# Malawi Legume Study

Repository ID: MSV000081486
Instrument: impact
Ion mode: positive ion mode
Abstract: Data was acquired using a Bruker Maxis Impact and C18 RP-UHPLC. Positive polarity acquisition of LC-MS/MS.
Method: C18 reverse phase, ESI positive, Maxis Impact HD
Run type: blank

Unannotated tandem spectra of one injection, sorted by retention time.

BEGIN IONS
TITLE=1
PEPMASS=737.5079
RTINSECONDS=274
93.0717 5
124.0903 6
193.1199 6
276.0439 5
337.1234 7
365.1456 5
426.1225 6
482.3308 5
550.1772 7
576.1639 5
621.9755 5
632.2390 6
692.0123 7
737.5027 100
END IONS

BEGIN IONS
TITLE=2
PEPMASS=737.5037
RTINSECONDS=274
123.0733 2
143.9723 2
174.9962 2
252.1864 2
357.6991 3
436.1103 3
543.3355 3
605.3015 2
615.2854 2
644.0129 2
665.8003 2
697.5104 2
734.5311 3
737.5031 100
END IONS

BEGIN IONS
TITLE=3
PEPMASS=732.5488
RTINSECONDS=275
86.0985 40
99.0793 47
117.0900 100
184.0745 57
194.0748 46
309.2227 38
356.9892 38
381.2181 35
424.2488 38
488.1984 36
504.8374 40
572.4359 38
618.6771 36
679.4661 40
END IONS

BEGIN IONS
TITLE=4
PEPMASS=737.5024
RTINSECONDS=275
104.1119 1
111.0709 1
117.0765 1
118.1253 1
140.0696 1
204.0871 1
240.9839 1
340.2078 2
421.2318 1
633.6402 1
688.0829 1
705.0717 1
735.4651 2
737.5017 100
END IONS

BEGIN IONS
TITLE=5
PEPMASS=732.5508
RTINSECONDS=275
125.0057 50
128.9571 54
173.0627 60
175.1350 54
185.0352 54
185.0741 48
233.1728 60
349.2493 52
353.6598 100
452.6814 48
597.0208 54
637.2334 75
715.5253 58
732.5523 50
END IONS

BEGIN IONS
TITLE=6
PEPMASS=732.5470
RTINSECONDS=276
117.0867 26
172.1078 20
186.0740 21
233.1758 20
291.1698 20
291.2313 27
331.1547 20
398.2983 25
498.2431 20
504.2751 22
583.5546 26
622.4385 32
715.5472 26
732.5454 100
END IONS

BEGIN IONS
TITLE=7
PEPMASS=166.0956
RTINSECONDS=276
83.0592 5
84.0444 6
99.0526 8
107.0556 6
120.9841 8
121.0800 6
124.0878 61
126.0886 4
148.0436 7
148.0931 6
166.0974 100
END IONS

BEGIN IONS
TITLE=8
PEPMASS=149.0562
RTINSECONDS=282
95.0574 16
105.0317 100
END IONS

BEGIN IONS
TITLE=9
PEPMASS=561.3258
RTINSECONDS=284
96.0881 7
191.1071 6
300.2612 5
329.1559 5
345.2365 6
356.1889 5
386.9252 6
393.1066 6
399.2035 5
473.2708 5
515.3124 19
543.2848 5
559.3154 6
561.3242 100
END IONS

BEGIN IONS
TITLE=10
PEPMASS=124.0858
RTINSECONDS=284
79.0608 4
124.0867 100
END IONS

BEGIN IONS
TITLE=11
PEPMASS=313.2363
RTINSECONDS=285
96.0450 4
105.0351 12
105.0708 5
133.0999 4
149.0593 100
150.0665 7
161.1285 4
200.8546 4
227.1165 4
268.2924 5
275.0093 6
281.8993 4
288.7914 4
313.2337 57
END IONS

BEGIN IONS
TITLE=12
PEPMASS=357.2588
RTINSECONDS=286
90.9703 7
123.0388 8
153.0686 8
157.0711 8
161.1332 12
165.1272 9
172.9488 8
185.9514 8
200.8631 9
214.8812 6
315.2091 8
322.3292 10
355.2902 12
357.2638 100
END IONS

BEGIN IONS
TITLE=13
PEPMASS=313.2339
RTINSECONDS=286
85.0998 3
105.0348 9
147.0687 3
149.0597 100
150.0723 5
163.0195 3
203.1353 3
221.1865 3
225.0439 5
265.1899 3
270.7439 3
291.1693 6
296.2312 3
313.2340 62
END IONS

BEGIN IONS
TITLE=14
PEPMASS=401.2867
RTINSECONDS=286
111.1146 5
115.9585 4
116.9677 6
133.9641 5
149.0602 5
209.0357 5
314.1757 5
357.9661 5
357.9976 10
366.9984 7
387.4547 5
399.1966 9
399.3129 7
401.2884 100
END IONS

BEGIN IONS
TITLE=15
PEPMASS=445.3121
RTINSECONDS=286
95.0785 8
102.0769 11
106.0466 6
151.0717 7
241.0746 7
260.9782 7
296.2353 7
321.2204 6
331.2053 6
404.3157 8
426.9698 8
442.2823 8
443.3363 20
445.3169 100
END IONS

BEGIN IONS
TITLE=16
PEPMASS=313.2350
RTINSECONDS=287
81.0697 4
105.0305 5
105.8472 3
109.0787 4
149.0603 84
150.0608 3
184.0700 4
191.1007 3
203.0948 5
259.9907 3
280.1440 4
288.1716 6
299.0548 4
313.2348 100
END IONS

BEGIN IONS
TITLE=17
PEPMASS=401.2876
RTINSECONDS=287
85.0241 5
133.0607 5
133.9691 9
139.0748 5
272.9770 4
304.3186 4
345.9930 4
357.0041 6
377.0009 5
380.0071 4
391.6953 4
399.1938 5
399.3116 11
401.2903 100
END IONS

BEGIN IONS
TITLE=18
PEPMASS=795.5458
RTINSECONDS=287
104.1098 4
142.0237 3
303.1031 3
366.1853 3
388.2773 3
465.2587 3
523.2106 3
538.5137 6
555.5449 4
654.1578 3
702.2933 3
762.4056 3
793.4374 3
795.5447 100
END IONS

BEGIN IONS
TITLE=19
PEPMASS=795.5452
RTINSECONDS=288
117.0913 2
135.0880 2
394.0295 2
538.5190 4
539.5285 3
546.3695 2
629.8867 2
791.5750 2
791.6174 2
792.6056 5
792.9550 2
793.4807 2
793.9239 2
795.5435 100
END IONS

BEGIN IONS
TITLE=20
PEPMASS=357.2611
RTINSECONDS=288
116.9833 7
161.1284 11
163.0719 13
167.1743 9
171.0490 6
183.1288 6
231.1685 7
265.2596 6
301.1742 8
339.7731 7
341.2289 6
355.2782 9
355.3131 9
357.2590 100
END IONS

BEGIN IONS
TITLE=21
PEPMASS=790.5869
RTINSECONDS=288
99.0804 25
117.0983 38
184.0709 99
201.1243 31
378.0201 25
464.1455 29
487.2791 55
520.2733 25
524.3654 26
525.8982 25
529.2659 27
787.6475 60
788.6645 36
790.5901 100
END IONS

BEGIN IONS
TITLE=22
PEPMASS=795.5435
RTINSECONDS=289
104.1041 3
171.0528 4
172.8320 4
216.9877 3
341.3050 7
446.0107 4
487.2797 3
489.3059 3
536.5359 4
546.3488 9
791.5187 3
793.3829 4
793.5732 7
795.5450 100
END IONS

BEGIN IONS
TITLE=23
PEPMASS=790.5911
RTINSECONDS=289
89.0545 18
104.1037 24
165.0885 19
168.0404 33
169.0367 14
173.1064 14
184.0749 100
264.2711 14
465.2460 16
487.2417 15
487.2781 27
547.3680 15
647.2621 20
788.3439 14
END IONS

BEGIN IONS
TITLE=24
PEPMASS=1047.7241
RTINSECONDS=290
184.0740 45
244.8789 8
341.2999 6
431.9059 7
488.2890 10
489.2886 6
524.3675 100
525.3800 16
526.3769 10
546.3479 8
547.3530 10
879.2841 7
917.3517 7
1041.6825 8
END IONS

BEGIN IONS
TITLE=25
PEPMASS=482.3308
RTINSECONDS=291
104.1079 10
124.9969 7
142.0320 5
157.1187 5
198.0587 6
215.0024 5
275.7078 5
310.3102 12
337.1039 20
339.2847 12
341.3042 100
342.3062 28
464.3115 31
482.3252 29
END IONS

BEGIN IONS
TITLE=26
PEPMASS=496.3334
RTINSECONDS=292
86.0547 4
88.0388 3
98.9841 4
104.1071 20
124.9997 18
184.0724 100
186.0508 4
237.1057 3
313.2777 9
327.2946 4
478.3326 4
494.3224 6
494.3622 5
496.3391 83
END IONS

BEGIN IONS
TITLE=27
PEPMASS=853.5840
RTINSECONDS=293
87.0427 5
104.1111 6
191.7699 5
214.0909 4
242.2825 4
331.1561 4
487.2918 4
527.9637 4
546.3563 7
546.3897 5
815.9868 4
841.1010 4
850.6509 6
853.5872 100
END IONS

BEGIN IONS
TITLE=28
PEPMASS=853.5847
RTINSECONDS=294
169.0367 2
219.0977 3
416.1636 3
430.9303 2
487.2791 5
488.2773 3
515.2532 3
519.3165 2
546.2687 2
546.3661 3
759.3629 4
849.6342 3
850.6909 4
853.5851 100
END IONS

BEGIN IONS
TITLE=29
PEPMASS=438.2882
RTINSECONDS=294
106.9646 66
132.1000 61
135.1215 68
145.0553 82
157.0459 80
193.0654 55
195.1214 61
277.1730 57
280.2239 66
305.7128 77
406.0043 61
420.2891 100
421.3538 91
436.2942 86
END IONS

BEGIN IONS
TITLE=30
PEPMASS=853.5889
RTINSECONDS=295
89.0236 7
146.9809 6
287.0082 9
303.0708 7
331.2030 6
386.9926 6
466.2379 9
496.2853 6
546.3502 13
567.0182 7
755.0332 9
804.0278 6
850.6733 12
853.5841 100
END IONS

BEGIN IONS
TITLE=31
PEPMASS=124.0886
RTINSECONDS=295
82.0645 1
124.0873 100
END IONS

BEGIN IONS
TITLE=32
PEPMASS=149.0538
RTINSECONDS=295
88.0237 26
95.0533 19
105.0377 100
110.0626 29
130.0880 26
131.0271 20
END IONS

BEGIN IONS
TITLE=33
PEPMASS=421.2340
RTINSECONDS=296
146.9892 5
161.0197 5
177.1116 5
177.9852 6
237.0550 12
280.2072 5
321.1457 12
322.1129 6
322.3181 5
337.1077 6
351.0531 7
419.2148 6
419.2670 5
421.2318 100
END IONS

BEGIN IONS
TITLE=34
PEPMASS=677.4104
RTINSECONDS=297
220.0407 6
226.9612 5
337.1056 9
338.1136 6
365.1342 41
366.1370 11
536.5439 7
538.5186 46
539.5208 20
540.5414 7
573.3452 6
627.4079 5
631.4088 11
677.4073 100
END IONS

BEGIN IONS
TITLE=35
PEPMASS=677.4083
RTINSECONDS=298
87.0472 7
266.2832 5
307.1438 5
308.2971 5
318.0763 5
337.1060 18
363.1703 6
365.0760 7
365.1406 37
537.4785 10
538.5215 39
539.5220 12
674.5038 5
677.4098 100
END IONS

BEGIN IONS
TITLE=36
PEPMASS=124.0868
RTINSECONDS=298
83.0582 6
124.0867 100
END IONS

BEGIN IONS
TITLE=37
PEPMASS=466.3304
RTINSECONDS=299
146.0577 8
221.8902 8
261.1590 12
267.0896 11
294.3178 22
295.3176 10
312.3234 41
336.2696 10
339.2785 8
390.2723 8
448.3145 12
451.3380 8
464.3200 10
466.3276 100
END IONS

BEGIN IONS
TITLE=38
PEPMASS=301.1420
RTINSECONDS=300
123.1209 10
136.0636 5
137.0970 7
180.0981 7
185.0944 12
188.0663 6
189.9994 7
217.2017 10
242.8839 8
258.1522 7
263.1631 9
284.2895 6
288.2018 8
301.1408 100
END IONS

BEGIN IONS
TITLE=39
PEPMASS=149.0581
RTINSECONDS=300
105.0323 46
149.0587 100
END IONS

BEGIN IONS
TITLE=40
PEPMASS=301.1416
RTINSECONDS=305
86.0937 8
171.1199 5
212.2395 12
217.1589 9
241.2117 5
258.1525 5
261.1765 5
282.2262 8
299.2988 6
301.1390 100
END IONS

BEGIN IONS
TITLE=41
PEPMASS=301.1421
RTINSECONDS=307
85.0620 8
111.0853 4
113.0588 6
122.0601 7
133.0803 11
136.9254 6
141.0160 5
149.0978 6
191.9692 4
199.1116 4
266.0234 11
281.1199 5
301.1396 100
END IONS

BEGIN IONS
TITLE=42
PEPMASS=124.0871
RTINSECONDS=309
83.0598 1
124.0867 100
END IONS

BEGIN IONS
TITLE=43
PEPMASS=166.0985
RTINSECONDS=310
82.0546 11
82.9475 6
102.9700 6
124.0878 100
125.0811 8
148.0813 13
149.1087 5
151.0105 5
166.0978 99
END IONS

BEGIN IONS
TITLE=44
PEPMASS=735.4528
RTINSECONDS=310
184.0734 7
185.9873 4
246.1051 5
335.1970 5
362.2363 6
487.2738 6
537.0609 5
546.3423 6
576.8325 5
607.1385 6
689.4457 17
690.4461 8
732.5010 6
735.4481 100
END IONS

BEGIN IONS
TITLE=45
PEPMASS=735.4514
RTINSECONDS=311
162.0604 7
184.0723 24
203.0515 6
239.9503 8
259.0327 7
308.9218 7
331.1326 8
351.2463 7
450.2511 7
547.3337 7
575.3876 7
616.4447 6
690.4584 8
735.4519 100
END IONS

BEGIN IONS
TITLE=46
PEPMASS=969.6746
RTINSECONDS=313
210.0642 6
231.9560 5
264.2740 8
288.9134 5
318.8156 7
343.2282 5
546.3474 6
630.6191 7
664.2040 8
743.7875 7
783.6016 5
925.5065 6
936.0457 7
969.6652 100
END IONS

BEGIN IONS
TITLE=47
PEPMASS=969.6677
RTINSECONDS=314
76.9925 7
104.1054 10
185.0984 7
227.0160 9
264.2706 19
291.2197 7
310.6905 7
547.3449 8
640.5150 8
834.7081 7
966.2156 7
967.0402 10
967.6298 7
969.6697 100
END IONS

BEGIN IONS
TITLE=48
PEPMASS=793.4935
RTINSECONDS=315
87.0442 4
197.1473 4
275.9743 4
520.5206 4
546.3589 6
679.1608 4
680.8978 3
747.4797 6
748.4968 5
789.5480 8
789.6371 4
790.5399 7
790.5895 4
793.4941 100
END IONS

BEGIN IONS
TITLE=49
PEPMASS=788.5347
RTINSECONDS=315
87.0469 32
101.0982 10
151.0088 13
168.0809 9
184.0714 100
186.0780 10
455.2289 9
605.2620 10
701.4300 13
747.4797 13
748.4935 18
778.3967 12
785.5151 10
788.5347 48
END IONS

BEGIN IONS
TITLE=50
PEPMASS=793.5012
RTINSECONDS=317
88.0521 8
159.0994 6
184.0729 8
217.1635 6
218.0724 7
256.2684 7
277.1171 7
292.1432 7
527.2516 8
747.4976 11
748.4880 7
749.4886 7
773.3646 7
793.4907 100
END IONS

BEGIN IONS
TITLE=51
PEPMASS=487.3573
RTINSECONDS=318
129.9632 7
131.0448 7
191.1763 7
197.0793 8
218.8144 7
232.9886 8
256.1234 7
313.2137 10
313.2773 7
314.2754 16
330.9397 8
344.3207 7
393.2419 7
487.3536 100
END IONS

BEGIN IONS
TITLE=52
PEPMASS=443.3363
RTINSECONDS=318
129.0849 4
144.0908 4
165.0502 5
177.8086 7
255.1174 8
271.1173 6
314.1292 5
371.3075 4
383.1935 5
387.2037 6
388.2434 5
441.1812 8
441.2546 5
443.3330 100
END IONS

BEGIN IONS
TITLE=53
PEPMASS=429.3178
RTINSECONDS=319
131.0870 9
141.1590 8
157.9964 8
226.9064 8
234.9646 6
266.2679 9
272.9552 8
343.1610 12
385.0431 12
392.3215 7
410.2722 7
427.2175 9
427.3000 11
429.3188 100
END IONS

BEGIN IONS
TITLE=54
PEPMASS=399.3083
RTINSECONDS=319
85.0279 10
90.9795 3
116.0668 4
141.0178 4
151.9795 3
172.0592 5
226.9470 4
231.1393 4
238.1050 3
308.9663 4
367.0022 4
397.1763 4
397.2899 10
399.3066 100
END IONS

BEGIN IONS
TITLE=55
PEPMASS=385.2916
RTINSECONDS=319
174.0477 9
226.2126 8
248.2897 8
250.1540 7
251.1284 8
254.1899 7
261.2525 7
262.2273 7
298.0889 8
313.2169 12
315.1976 7
338.3371 8
383.2559 8
385.2923 100
END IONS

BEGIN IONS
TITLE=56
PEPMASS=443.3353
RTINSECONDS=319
109.0654 3
109.0989 6
137.0529 8
182.0863 4
242.0486 4
242.9828 3
314.9048 3
321.2428 4
341.1891 4
410.0593 4
424.2542 3
426.3156 3
441.2289 10
443.3323 100
END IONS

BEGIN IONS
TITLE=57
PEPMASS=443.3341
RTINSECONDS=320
171.1187 2
192.1361 3
237.1436 4
284.1615 5
287.0971 2
299.8471 4
301.1300 2
307.1986 4
322.2804 4
351.3006 2
373.1630 3
441.2722 4
441.3268 3
443.3323 100
END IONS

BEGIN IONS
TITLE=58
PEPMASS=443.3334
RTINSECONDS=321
95.0847 2
139.1093 3
202.9736 2
305.1445 2
309.1699 2
314.2560 2
315.0959 2
324.0817 2
373.3466 2
383.2498 2
428.3918 2
438.2306 2
441.2133 2
443.3351 100
END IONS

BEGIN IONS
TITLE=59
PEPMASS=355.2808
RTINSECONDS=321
133.0413 5
153.0938 5
164.9933 4
196.8715 5
269.2476 6
269.9595 4
324.3192 4
331.3014 6
336.2392 5
353.0778 10
353.1832 6
353.2265 5
353.2707 7
355.2788 100
END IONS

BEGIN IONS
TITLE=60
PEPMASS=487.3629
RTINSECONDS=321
115.0715 3
199.0949 4
220.0376 5
309.3587 5
311.1912 4
313.2727 16
314.2806 5
339.1860 4
427.1383 4
427.2615 4
430.7876 4
443.2502 5
485.2761 5
487.3587 100
END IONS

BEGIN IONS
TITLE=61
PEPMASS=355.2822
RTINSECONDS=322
128.9584 2
181.0875 3
211.0542 2
213.1326 2
287.1338 2
296.1473 3
309.2837 2
313.1607 2
313.2908 3
331.2449 2
339.1655 2
353.2180 4
353.2630 5
355.2823 100
END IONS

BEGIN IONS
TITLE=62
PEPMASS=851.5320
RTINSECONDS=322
80.9475 4
184.0805 5
199.1337 4
379.0388 3
484.3046 4
549.1789 5
592.8984 4
777.5812 4
805.5184 12
806.5229 5
824.0272 4
847.5774 4
848.6111 4
851.5349 100
END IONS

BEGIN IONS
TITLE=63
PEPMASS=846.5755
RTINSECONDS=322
86.8664 16
87.0413 44
88.0454 16
123.1160 16
174.9763 18
203.0581 18
215.9876 18
400.2595 16
629.2007 19
668.6591 19
669.1597 17
747.4803 23
805.5325 81
846.5797 100
END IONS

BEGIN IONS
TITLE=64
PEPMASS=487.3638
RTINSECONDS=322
162.1120 11
164.9218 5
205.1043 5
211.0471 7
239.2025 6
313.2768 18
314.2845 6
337.2769 7
445.2839 15
446.2781 6
447.2696 7
451.2548 5
484.2746 6
487.3591 100
END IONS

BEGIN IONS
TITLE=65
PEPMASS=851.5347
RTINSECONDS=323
106.1145 5
126.0507 5
238.1557 5
333.2733 6
546.3431 6
585.1928 5
642.8386 5
691.4487 5
805.5084 7
807.5297 6
847.5973 7
848.5888 13
849.7216 5
851.5383 100
END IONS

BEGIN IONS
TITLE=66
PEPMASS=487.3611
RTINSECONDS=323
157.0818 8
163.1304 8
173.0252 8
176.9841 11
232.1395 15
313.2701 20
315.2828 10
337.0687 16
353.0659 8
375.2866 7
392.9663 8
427.2248 10
467.3509 9
487.3603 100
END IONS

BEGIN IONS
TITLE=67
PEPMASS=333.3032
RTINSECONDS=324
97.1011 7
136.9317 8
149.0357 7
149.0603 100
150.0615 13
151.0953 18
219.0601 6
232.1139 8
234.9329 7
240.2651 11
246.9407 6
273.9641 7
290.0172 8
331.2088 17
END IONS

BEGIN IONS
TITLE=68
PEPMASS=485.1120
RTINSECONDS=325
299.2614 14
313.2774 30
341.3044 100
342.3094 34
343.3089 14
371.2607 9
445.2537 13
464.3008 13
465.3250 11
465.3777 12
482.3236 31
483.2629 11
483.3412 17
485.1148 61
END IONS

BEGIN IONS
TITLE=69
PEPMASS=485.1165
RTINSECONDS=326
83.0883 11
106.0486 11
162.1133 17
225.0804 13
229.0511 11
313.2749 23
314.2814 18
332.9587 14
337.1040 14
341.3045 100
342.3076 31
464.3214 16
482.3330 20
485.1237 49
END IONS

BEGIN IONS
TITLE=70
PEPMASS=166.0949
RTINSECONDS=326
81.0421 5
82.0641 4
84.0458 17
123.0550 3
124.0517 6
124.0677 8
124.0884 41
125.0710 4
125.0874 8
149.0914 3
150.0606 5
151.0072 11
166.0972 100
END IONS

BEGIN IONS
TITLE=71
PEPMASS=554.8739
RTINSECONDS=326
117.0928 15
147.0843 14
157.1096 17
186.1279 22
217.1599 14
229.0793 14
284.1187 18
302.1565 13
309.1216 15
317.2417 14
337.0966 13
552.3147 32
553.3649 15
554.8729 100
END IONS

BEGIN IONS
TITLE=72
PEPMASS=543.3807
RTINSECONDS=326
104.1056 54
117.0906 99
162.1106 21
175.1364 31
176.1324 21
186.1248 25
204.0629 24
215.1418 27
233.1572 21
255.1432 27
350.2806 25
464.1982 21
487.2716 100
487.3090 32
END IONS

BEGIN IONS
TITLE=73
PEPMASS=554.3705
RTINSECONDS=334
164.0361 6
190.9249 6
239.0479 6
242.2845 6
244.1761 12
291.2202 7
302.2015 7
393.2619 10
451.2526 8
464.8207 6
543.3883 9
552.3364 6
552.3986 6
554.3693 100
END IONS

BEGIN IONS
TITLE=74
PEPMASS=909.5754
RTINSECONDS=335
87.0419 4
187.9946 5
247.2442 4
282.2782 6
287.0007 6
391.9186 4
650.6081 5
665.6526 5
727.2275 4
863.5278 5
863.5873 7
864.5918 6
865.5725 8
909.5760 100
END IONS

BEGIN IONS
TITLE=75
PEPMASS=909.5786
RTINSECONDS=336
87.0455 6
88.0470 7
133.0575 6
141.0919 8
143.1831 7
264.2690 12
278.9511 6
395.6510 6
397.1577 6
560.2785 6
689.4437 6
863.5641 10
864.6069 11
909.5722 100
END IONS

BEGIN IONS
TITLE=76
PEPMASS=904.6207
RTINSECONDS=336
87.0429 90
91.0615 22
159.0901 19
185.9917 29
204.0903 28
412.1776 20
436.3140 18
545.2775 18
684.8581 21
805.5710 21
818.5754 24
863.5826 21
902.5650 18
904.6194 100
END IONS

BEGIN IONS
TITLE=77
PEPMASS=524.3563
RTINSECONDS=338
86.0949 4
104.1065 19
125.0000 11
175.0093 2
181.0381 2
184.0733 100
185.0724 7
240.0951 3
258.1105 4
341.3065 7
342.3094 4
506.3506 4
507.3645 3
522.3502 2
END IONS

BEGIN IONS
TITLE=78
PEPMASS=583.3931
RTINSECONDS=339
117.0844 8
157.1037 6
215.1448 13
216.1524 8
273.1856 13
281.2617 6
294.1435 6
302.2101 13
315.1433 6
518.3301 9
581.2703 6
581.3058 6
581.4225 9
583.3973 100
END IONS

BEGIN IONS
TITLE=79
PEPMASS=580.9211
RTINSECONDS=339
85.1013 38
87.0483 45
129.1070 41
142.0273 43
155.0106 81
175.1338 100
195.9745 50
215.1425 46
244.1695 69
269.1468 38
280.1530 38
326.1759 39
337.1047 49
497.2539 54
END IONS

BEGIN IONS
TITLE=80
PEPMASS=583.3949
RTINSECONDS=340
117.0918 11
144.0048 4
155.0078 4
177.0368 4
255.1713 4
319.1929 4
341.2961 5
397.3479 4
401.9442 4
437.2174 5
518.3473 5
523.2438 4
581.4218 6
583.3931 100
END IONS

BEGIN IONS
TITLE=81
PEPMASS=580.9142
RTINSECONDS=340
117.0922 100
155.0038 34
175.1358 58
186.1213 66
244.1663 54
270.7107 42
299.1448 37
304.3622 41
400.9348 36
441.3294 35
510.2882 49
554.2660 52
577.5516 43
579.3708 47
END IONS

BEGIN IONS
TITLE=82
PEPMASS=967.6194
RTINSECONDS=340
87.0425 17
130.0291 5
168.0723 5
264.2636 13
284.2816 4
303.1174 4
602.8275 4
759.5144 6
921.6181 6
922.6254 6
925.6785 5
954.7251 5
963.6792 8
967.6171 100
END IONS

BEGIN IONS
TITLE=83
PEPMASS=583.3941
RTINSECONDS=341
81.0311 6
90.9793 3
117.0912 6
118.1040 3
175.1304 4
218.9299 3
291.2127 3
339.2852 3
430.2331 3
514.3773 3
537.8674 3
580.3450 3
580.8748 3
583.3942 100
END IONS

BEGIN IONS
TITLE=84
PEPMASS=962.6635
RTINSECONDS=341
87.0442 100
261.1715 42
303.9517 33
335.0525 36
337.1083 54
458.2988 33
518.2900 41
605.3361 41
620.5825 40
654.0353 44
737.1974 35
747.2224 38
885.0873 41
921.5960 45
END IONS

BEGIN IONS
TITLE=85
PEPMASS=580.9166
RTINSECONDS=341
175.1365 100
176.1231 57
222.0438 59
244.1626 59
291.2097 46
331.2045 50
337.1087 55
338.0974 54
346.9752 46
354.2646 45
370.0698 46
409.8843 48
436.3141 55
532.3503 45
END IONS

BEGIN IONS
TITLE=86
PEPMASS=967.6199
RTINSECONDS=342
125.0878 4
200.9518 4
300.2899 4
301.3008 3
632.3735 3
658.9700 4
820.9918 4
878.1661 4
921.6070 9
922.5883 4
922.6190 4
963.6599 15
964.5781 4
967.6165 100
END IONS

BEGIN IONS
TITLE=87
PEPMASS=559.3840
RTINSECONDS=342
86.0955 8
104.1077 9
137.1048 8
187.1523 8
203.1253 7
204.1536 8
205.0816 11
213.0471 7
253.9346 9
447.8629 8
502.0347 8
556.4304 11
556.9858 8
559.3804 100
END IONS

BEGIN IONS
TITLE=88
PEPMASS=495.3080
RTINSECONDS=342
104.1079 7
125.0009 14
168.0328 7
184.0741 100
185.0862 10
241.1066 6
294.6879 9
313.2736 20
353.2970 13
354.2711 7
354.3108 9
363.1760 7
476.3552 7
478.3268 10
END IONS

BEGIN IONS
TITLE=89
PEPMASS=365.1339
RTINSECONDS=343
90.9773 10
121.0787 6
123.0793 7
135.0802 7
156.9963 6
158.9605 10
182.0488 6
182.0833 8
184.0695 9
192.0278 8
243.1076 11
291.2114 8
313.1982 8
365.1316 100
END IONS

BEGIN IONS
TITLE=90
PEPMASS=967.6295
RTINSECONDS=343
89.0467 9
135.1161 9
215.9063 9
264.2865 10
293.9332 10
337.1067 10
347.9609 10
365.2045 13
531.7526 12
547.3649 12
640.6440 10
666.4787 11
965.6843 16
967.6180 100
END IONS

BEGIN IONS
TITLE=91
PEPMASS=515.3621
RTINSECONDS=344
104.1093 14
110.1088 8
123.0373 6
231.2085 9
289.2914 6
295.1575 6
337.1710 9
370.3427 6
455.2743 8
472.5013 6
512.4420 6
512.5052 6
513.3026 12
515.3561 100
END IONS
